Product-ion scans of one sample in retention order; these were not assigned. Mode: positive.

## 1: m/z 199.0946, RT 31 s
94.0642, 76
123.0437, 117
127.0359, 83
138.0913, 112
140.0350, 130
150.0335, 73
163.0538, 81
168.0808, 93
176.0688, 78
179.0405, 154
180.0878, 81
181.0949, 90
195.0783, 76
199.0950, 1000

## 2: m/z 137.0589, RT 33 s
95.0503, 36
100.9910, 38
109.0668, 36
122.0357, 169
125.0346, 52
126.0417, 60
137.0601, 1000

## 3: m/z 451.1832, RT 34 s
184.0731, 27
212.0747, 49
226.0970, 41
228.1143, 121
230.0835, 136
230.1166, 29
265.1266, 21
271.1198, 1000
272.1252, 198
273.1166, 36
289.1276, 58
433.1795, 23
451.1831, 521

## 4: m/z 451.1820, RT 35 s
97.0276, 35
211.0887, 42
212.0718, 101
228.1162, 32
229.1182, 44
230.0823, 140
271.1190, 1000
272.1214, 200
273.1283, 66
289.1267, 110
290.1330, 48
340.0612, 30
433.1654, 41
451.1817, 572

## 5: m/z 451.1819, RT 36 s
169.0642, 41
188.0858, 42
211.0836, 32
212.0711, 131
225.1095, 35
228.1134, 41
230.0804, 77
271.1192, 1000
272.1285, 109
289.1318, 100
433.1785, 47
449.1818, 31
449.2221, 23
451.1833, 703

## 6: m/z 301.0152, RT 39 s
126.0551, 25
184.0710, 27
185.0811, 176
186.0896, 363
204.0347, 68
221.0587, 1000
222.0617, 107
223.0553, 163
299.1104, 20
299.1571, 34
301.0157, 167

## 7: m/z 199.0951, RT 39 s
79.0492, 54
91.0601, 64
99.0453, 118
114.0615, 49
126.0439, 61
131.0178, 49
135.0839, 160
139.0740, 82
145.0390, 66
147.0857, 56
153.0431, 66
153.0883, 91
181.0869, 178
199.0939, 1000

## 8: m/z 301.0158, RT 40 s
157.0814, 20
170.0729, 21
184.0752, 26
185.0827, 197
186.0908, 394
204.0376, 32
219.0430, 39
221.0594, 1000
222.0602, 87
223.0548, 186
301.0163, 178

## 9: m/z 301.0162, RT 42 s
159.0843, 23
185.0818, 131
186.0897, 382
187.0934, 26
204.0314, 94
221.0586, 1000
222.0624, 115
223.0563, 162
224.0634, 21
301.0157, 132

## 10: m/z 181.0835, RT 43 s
75.0418, 81
79.0537, 109
93.0700, 165
119.0497, 97
123.0371, 128
126.0623, 81
137.0594, 131
149.0616, 109
162.0566, 84
163.0753, 131
165.0145, 81
165.0894, 97
168.0558, 84
181.0853, 1000

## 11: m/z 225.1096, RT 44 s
93.0687, 39
122.0937, 113
138.9801, 38
145.0466, 38
152.0886, 39
154.0428, 38
164.1071, 41
166.0482, 62
179.1160, 43
181.1434, 66
191.1028, 53
191.9714, 43
206.0769, 95
225.1100, 1000

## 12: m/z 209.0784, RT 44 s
91.0396, 39
93.0706, 53
96.0443, 53
116.0706, 53
125.0427, 39
130.0504, 45
131.0388, 42
144.0876, 42
146.0578, 45
149.0578, 39
167.0733, 47
177.0574, 50
181.0312, 57
209.0769, 1000

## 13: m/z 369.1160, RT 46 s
125.1083, 74
143.1199, 81
156.0300, 79
173.0875, 97
209.0741, 112
223.1042, 79
225.0909, 79
231.0516, 81
243.1369, 84
311.0180, 76
316.0833, 76
351.6613, 81
352.1661, 104
369.1177, 1000

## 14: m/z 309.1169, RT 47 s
93.0472, 81
121.0380, 105
139.0411, 103
152.0808, 78
153.0268, 94
165.0596, 63
188.0633, 67
190.0498, 69
203.0591, 72
258.1024, 74
278.1026, 69
290.1390, 83
294.1355, 65
309.1187, 1000

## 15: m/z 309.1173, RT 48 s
103.0422, 66
110.0952, 64
148.0558, 58
151.1227, 70
153.0622, 80
163.0607, 56
178.9796, 62
222.0895, 68
223.0263, 94
235.0383, 64
263.0864, 60
264.1406, 64
272.0841, 58
309.1165, 1000

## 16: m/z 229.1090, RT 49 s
84.0454, 60
86.0980, 105
116.0690, 59
153.0862, 80
167.0393, 47
167.0702, 1000
167.1301, 46
168.0753, 218
181.0847, 69
183.1106, 59
197.0821, 43
205.1032, 50
211.0942, 178
212.0943, 86

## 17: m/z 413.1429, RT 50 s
85.0319, 54
183.0711, 45
183.0945, 101
219.0837, 47
221.0666, 47
225.1077, 79
229.1218, 48
241.0695, 44
251.1042, 93
255.1194, 74
298.1184, 57
337.1227, 45
367.0959, 47
413.1437, 1000

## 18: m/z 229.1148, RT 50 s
87.0420, 76
116.0684, 52
118.0876, 146
123.0588, 61
149.0623, 70
152.0447, 62
167.0442, 64
167.0705, 1000
168.0721, 117
173.0578, 53
183.1155, 153
199.0612, 94
211.0985, 175
229.1170, 195

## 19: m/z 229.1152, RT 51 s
84.0442, 60
86.0952, 40
118.0853, 143
123.0780, 40
153.1018, 51
167.0700, 1000
168.0781, 175
183.1113, 206
193.0864, 58
197.0421, 48
211.0972, 73
211.1158, 51
212.0993, 49
229.1180, 150

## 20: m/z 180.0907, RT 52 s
83.0452, 77
107.0422, 69
109.0381, 75
125.0626, 61
133.0499, 135
135.0448, 69
143.0024, 69
143.0521, 108
144.0624, 210
154.0476, 64
162.0832, 365
164.1235, 72
171.0867, 1000
180.0920, 403

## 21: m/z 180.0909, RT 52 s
97.1081, 38
115.0761, 36
127.0547, 37
128.9872, 35
133.0304, 47
137.0160, 36
143.1021, 76
144.0617, 79
162.0805, 85
165.1101, 48
170.9839, 37
171.0561, 45
171.0858, 1000
180.0919, 341

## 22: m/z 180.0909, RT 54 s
93.0139, 34
97.1057, 43
109.0421, 39
119.0471, 57
127.0055, 36
135.0560, 40
138.0501, 52
143.1032, 61
144.0600, 57
155.0937, 39
162.0812, 145
171.0857, 1000
172.0857, 50
180.0911, 280

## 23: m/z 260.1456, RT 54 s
125.0972, 65
126.0952, 44
132.1032, 68
143.1047, 92
162.0815, 94
171.0862, 482
175.9590, 47
180.0911, 1000
181.0529, 52
181.0928, 46
198.1157, 40
200.0697, 41
215.0604, 40
241.1172, 43

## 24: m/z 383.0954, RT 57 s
101.0718, 45
121.0991, 41
127.0392, 45
183.1030, 132
184.0808, 39
185.0448, 69
188.0701, 205
189.0667, 54
219.0185, 44
221.0398, 120
225.1107, 68
301.1738, 44
307.0893, 41
383.0944, 1000

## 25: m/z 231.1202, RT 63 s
114.0566, 31
139.0770, 43
145.0590, 33
169.0871, 32
179.0698, 37
184.0711, 32
194.0863, 36
203.0536, 33
206.0750, 42
212.0865, 31
212.1132, 40
213.1463, 30
221.1138, 37
231.1213, 1000

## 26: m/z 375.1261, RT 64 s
141.0981, 139
143.0431, 84
145.0567, 102
153.0531, 99
253.0735, 93
257.1102, 105
289.0457, 121
292.2141, 102
308.1242, 111
319.0971, 90
329.0960, 96
339.2127, 87
373.1729, 121
375.1280, 1000

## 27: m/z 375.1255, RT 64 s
172.0992, 91
180.0694, 176
183.0805, 103
199.0495, 116
199.0917, 103
223.0544, 94
229.1142, 100
299.0889, 129
313.1307, 179
329.0976, 103
330.6728, 116
358.1503, 107
372.2350, 132
375.1223, 1000

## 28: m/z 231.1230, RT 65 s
91.0534, 52
95.0628, 68
100.0446, 56
121.1027, 87
141.0560, 63
141.0908, 52
151.0423, 129
160.0625, 54
183.0287, 75
184.1310, 108
195.0989, 70
197.1134, 63
213.0798, 59
231.1203, 1000

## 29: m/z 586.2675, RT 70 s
97.0281, 103
131.1132, 100
156.0804, 296
176.0897, 116
229.0364, 130
239.1103, 116
256.1459, 100
303.1089, 110
324.0831, 103
339.1401, 100
372.1396, 103
409.2155, 103
449.1087, 106
586.2619, 1000

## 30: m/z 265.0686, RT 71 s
101.0605, 137
141.0894, 149
146.9930, 112
149.0427, 125
163.0291, 153
176.0889, 108
176.9844, 100
194.0481, 104
219.0703, 141
220.1213, 108
227.1303, 201
233.0915, 100
250.1091, 104
265.0710, 1000
